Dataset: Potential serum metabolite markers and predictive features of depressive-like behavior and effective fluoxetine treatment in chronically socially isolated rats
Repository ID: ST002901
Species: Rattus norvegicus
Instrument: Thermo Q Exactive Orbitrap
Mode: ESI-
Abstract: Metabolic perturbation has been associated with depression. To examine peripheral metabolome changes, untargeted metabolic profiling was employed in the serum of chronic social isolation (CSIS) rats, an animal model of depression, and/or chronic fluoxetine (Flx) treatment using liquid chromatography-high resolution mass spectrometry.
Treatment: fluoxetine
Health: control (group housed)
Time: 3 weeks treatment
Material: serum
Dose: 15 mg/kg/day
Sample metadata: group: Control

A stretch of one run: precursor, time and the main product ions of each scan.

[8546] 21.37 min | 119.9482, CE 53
Less abundant (5–25 %): 52.0304, 53.5134, 54.7212, 64.6203, 78.5282, 84.2882, 84.9986
Abundant (> 25 %): 61.9882

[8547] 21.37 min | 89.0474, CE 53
Abundant (> 25 %): 71.0140, 87.0094

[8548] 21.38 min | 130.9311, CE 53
Abundant (> 25 %): 69.0475, 73.0862, 85.0663, 97.0482, 120.0162

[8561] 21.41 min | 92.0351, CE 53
Low abundance (≤ 5 %): 62.0638, 68.9350, 70.9827
Abundant (> 25 %): 92.0352

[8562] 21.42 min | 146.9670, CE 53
Low abundance (≤ 5 %): 51.4515, 53.9925, 64.8012, 78.5964, 86.2923
Less abundant (5–25 %): 89.0251
Abundant (> 25 %): 61.9882

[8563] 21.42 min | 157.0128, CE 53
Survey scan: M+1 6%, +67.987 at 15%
Less abundant (5–25 %): 51.2206, 61.4120, 77.1158, 91.9748, 94.7932, 98.3839
Abundant (> 25 %): 89.0251

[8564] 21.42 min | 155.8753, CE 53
Less abundant (5–25 %): 87.8772, 91.9745, 155.8761
Abundant (> 25 %): 57.9756

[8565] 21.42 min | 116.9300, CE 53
Abundant (> 25 %): 71.0503, 73.0297, 99.9269, 106.1323, 116.9296

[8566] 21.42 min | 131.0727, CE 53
Abundant (> 25 %): 60.6007, 69.3187, 85.0662, 112.1755, 115.5369, 131.0728

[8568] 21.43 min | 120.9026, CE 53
Abundant (> 25 %): 50.6341, 53.1456, 57.6917, 67.5903, 68.2281, 75.7064, 88.5066, 90.7255

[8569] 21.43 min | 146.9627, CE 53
Low abundance (≤ 5 %): 72.8791, 91.9735, 135.9397
Less abundant (5–25 %): 89.0247
Abundant (> 25 %): 61.9882

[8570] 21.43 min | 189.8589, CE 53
Abundant (> 25 %): 57.1520, 57.5073, 58.1805, 58.8471, 66.9601, 91.9719, 119.4411, 126.3030, 176.0323

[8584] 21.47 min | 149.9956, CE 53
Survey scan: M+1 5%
Abundant (> 25 %): 91.0534, 91.9749, 97.9026, 121.1621, 149.9957

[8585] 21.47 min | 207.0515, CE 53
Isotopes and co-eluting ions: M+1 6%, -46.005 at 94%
Abundant (> 25 %): 63.5148, 65.5321, 110.0384, 116.9481, 192.3970, 194.6462

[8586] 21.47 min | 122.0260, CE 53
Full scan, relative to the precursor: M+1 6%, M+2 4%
Abundant (> 25 %): 50.9168, 56.9391, 57.0335, 61.9884, 94.0305, 122.0258

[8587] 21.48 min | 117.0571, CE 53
Abundant (> 25 %): 64.9492, 67.8826, 73.0297, 99.9269

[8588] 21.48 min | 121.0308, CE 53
Less abundant (5–25 %): 59.5201, 59.7048, 69.0335, 77.0824, 85.2433, 113.2186
Abundant (> 25 %): 121.0311

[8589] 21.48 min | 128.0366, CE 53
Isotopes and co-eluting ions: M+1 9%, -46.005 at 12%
Abundant (> 25 %): 56.9158, 63.5101, 69.7517, 91.9751, 98.4810, 115.4852, 124.2316, 128.0367

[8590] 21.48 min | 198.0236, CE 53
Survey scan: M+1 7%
Abundant (> 25 %): 53.2167, 54.3970, 63.9624, 65.6358, 72.2727, 76.1726, 77.8851, 119.6432, 129.6899, 198.0247

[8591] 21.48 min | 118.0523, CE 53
Abundant (> 25 %): 53.4264, 53.8870, 55.4676, 61.2117, 66.0171, 74.2227, 89.9332

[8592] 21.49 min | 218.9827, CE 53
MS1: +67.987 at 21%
Abundant (> 25 %): 71.0716, 89.0253, 138.8587, 138.9490

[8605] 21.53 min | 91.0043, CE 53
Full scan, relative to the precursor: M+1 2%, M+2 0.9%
Abundant (> 25 %): 50.0030, 52.6456, 53.4722, 55.7011, 56.1345, 67.5828, 72.4023

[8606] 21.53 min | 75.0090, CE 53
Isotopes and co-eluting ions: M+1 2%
Less abundant (5–25 %): 53.4607, 59.9602, 67.4419, 70.0663
Abundant (> 25 %): 75.0090

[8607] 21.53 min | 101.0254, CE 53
Abundant (> 25 %): 57.0319, 70.8376, 73.0295, 76.9960

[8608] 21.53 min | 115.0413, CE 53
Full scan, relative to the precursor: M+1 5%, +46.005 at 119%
Abundant (> 25 %): 62.7926, 67.2794, 70.8388, 72.3160, 74.4915, 91.9759

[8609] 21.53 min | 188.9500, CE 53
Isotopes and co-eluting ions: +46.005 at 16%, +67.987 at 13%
Abundant (> 25 %): 58.5249, 86.1611, 91.9743, 130.3319, 144.9604

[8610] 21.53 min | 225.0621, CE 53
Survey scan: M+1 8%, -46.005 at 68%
Abundant (> 25 %): 50.0133, 56.6958, 60.3986, 146.6356, 146.6472, 189.7872, 196.5518

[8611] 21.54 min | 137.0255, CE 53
Less abundant (5–25 %): 52.0697, 59.0633, 77.8950
Abundant (> 25 %): 93.0353

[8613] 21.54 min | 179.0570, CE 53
Abundant (> 25 %): 110.1423

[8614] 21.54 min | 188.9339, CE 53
Abundant (> 25 %): 51.0974, 51.9094, 52.6463, 53.0535, 64.8688, 67.7079, 68.6573, 75.5124, 84.6197, 114.7680

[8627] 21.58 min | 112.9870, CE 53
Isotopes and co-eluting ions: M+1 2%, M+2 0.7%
Low abundance (≤ 5 %): 67.8794, 72.0813, 86.9657, 92.0103
Abundant (> 25 %): 68.9958

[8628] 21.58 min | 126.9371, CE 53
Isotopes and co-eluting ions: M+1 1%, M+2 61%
Less abundant (5–25 %): 70.0441, 86.0074
Abundant (> 25 %): 82.9465

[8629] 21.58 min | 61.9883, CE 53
Abundant (> 25 %): 61.9883

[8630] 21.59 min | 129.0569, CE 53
Abundant (> 25 %): 53.9521, 54.9643, 81.1160, 84.9437, 91.9745, 97.1115, 97.9189, 126.9115

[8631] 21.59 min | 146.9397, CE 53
Less abundant (5–25 %): 87.9263, 89.0252, 102.9498, 118.9677, 123.9474
Abundant (> 25 %): 61.9884

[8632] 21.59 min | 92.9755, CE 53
Abundant (> 25 %): 52.8083, 70.1918

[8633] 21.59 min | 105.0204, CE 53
Abundant (> 25 %): 51.6483, 53.9061, 57.6631, 59.0139, 66.8912, 75.7082

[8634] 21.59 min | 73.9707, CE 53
Abundant (> 25 %): 55.2803, 60.7640, 64.4586

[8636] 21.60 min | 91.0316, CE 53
Abundant (> 25 %): 52.6193, 55.4207, 55.4294, 56.3103, 57.2379, 59.0982, 67.2568, 69.5520, 71.1795, 91.0297

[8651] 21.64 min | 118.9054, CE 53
Abundant (> 25 %): 50.0553, 58.0581, 78.0687, 114.9165

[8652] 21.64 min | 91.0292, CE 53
Abundant (> 25 %): 80.0271, 88.1233, 88.8908, 91.0294

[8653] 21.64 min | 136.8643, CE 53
Less abundant (5–25 %): 52.6092, 56.4043, 56.4895, 65.1377, 70.5895, 111.0670, 124.7627
Abundant (> 25 %): 93.0354, 136.8640

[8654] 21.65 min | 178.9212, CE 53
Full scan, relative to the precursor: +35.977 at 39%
Abundant (> 25 %): 53.9140, 77.1987, 86.4196, 122.8952, 146.8652

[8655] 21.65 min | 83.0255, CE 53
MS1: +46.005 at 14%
Abundant (> 25 %): 50.1735, 53.9047, 56.3260, 60.4118, 63.6091, 66.5720, 83.0256

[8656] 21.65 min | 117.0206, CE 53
Abundant (> 25 %): 59.0136, 71.0505, 73.0296, 99.9268, 105.8716

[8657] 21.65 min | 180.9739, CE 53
Abundant (> 25 %): 51.5694, 52.3946, 54.7228, 84.3642, 104.4209, 129.8699, 152.9703

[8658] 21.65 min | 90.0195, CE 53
Abundant (> 25 %): 50.2524, 52.3079, 53.2113, 57.2579, 58.3144, 72.0171, 73.4935, 82.0262

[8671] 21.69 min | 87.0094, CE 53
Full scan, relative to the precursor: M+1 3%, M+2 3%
Less abundant (5–25 %): 57.3722, 72.8934
Abundant (> 25 %): 87.0093

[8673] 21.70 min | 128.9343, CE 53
Abundant (> 25 %): 56.3285, 64.1916, 66.4451, 66.5824, 84.9438, 124.9226

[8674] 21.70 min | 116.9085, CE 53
Abundant (> 25 %): 73.0296, 91.9750, 99.9270

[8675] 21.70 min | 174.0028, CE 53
Less abundant (5–25 %): 50.9310, 72.0179, 91.9755, 95.1296, 122.9045, 159.0189
Abundant (> 25 %): 61.9883

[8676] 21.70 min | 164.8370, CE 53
Abundant (> 25 %): 50.5255, 55.8062, 56.1251, 92.8066, 127.4049, 150.0124, 164.8373

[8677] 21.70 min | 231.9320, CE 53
Abundant (> 25 %): 53.7299, 92.3949, 139.8728, 190.5490, 206.8602, 220.0097

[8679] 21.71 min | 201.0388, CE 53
Less abundant (5–25 %): 50.9986, 80.0732, 80.9283, 122.1045
Abundant (> 25 %): 59.0248, 71.0481, 87.8933, 89.0251, 180.8863

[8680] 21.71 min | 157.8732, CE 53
Less abundant (5–25 %): 99.9888, 152.8895
Abundant (> 25 %): 57.9754, 157.8730

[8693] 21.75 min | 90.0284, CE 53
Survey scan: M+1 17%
Low abundance (≤ 5 %): 53.4542, 53.4694, 64.6960, 74.7850
Abundant (> 25 %): 90.0285

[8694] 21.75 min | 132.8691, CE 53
Less abundant (5–25 %): 51.1919, 56.0571, 62.6426, 75.1733, 87.6083, 88.9794
Abundant (> 25 %): 132.8693

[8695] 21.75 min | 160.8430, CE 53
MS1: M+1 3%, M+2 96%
Less abundant (5–25 %): 62.3546, 70.7184, 116.0676, 136.5176, 152.7915
Abundant (> 25 %): 160.8435

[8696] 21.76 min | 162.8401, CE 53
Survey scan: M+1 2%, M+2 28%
Less abundant (5–25 %): 75.7495, 77.9928, 109.6694, 140.5677, 143.6979
Abundant (> 25 %): 162.8399

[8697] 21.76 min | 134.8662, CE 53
Less abundant (5–25 %): 50.9513, 57.7410, 76.0507, 92.4458, 99.4021, 102.1951
Abundant (> 25 %): 134.8668
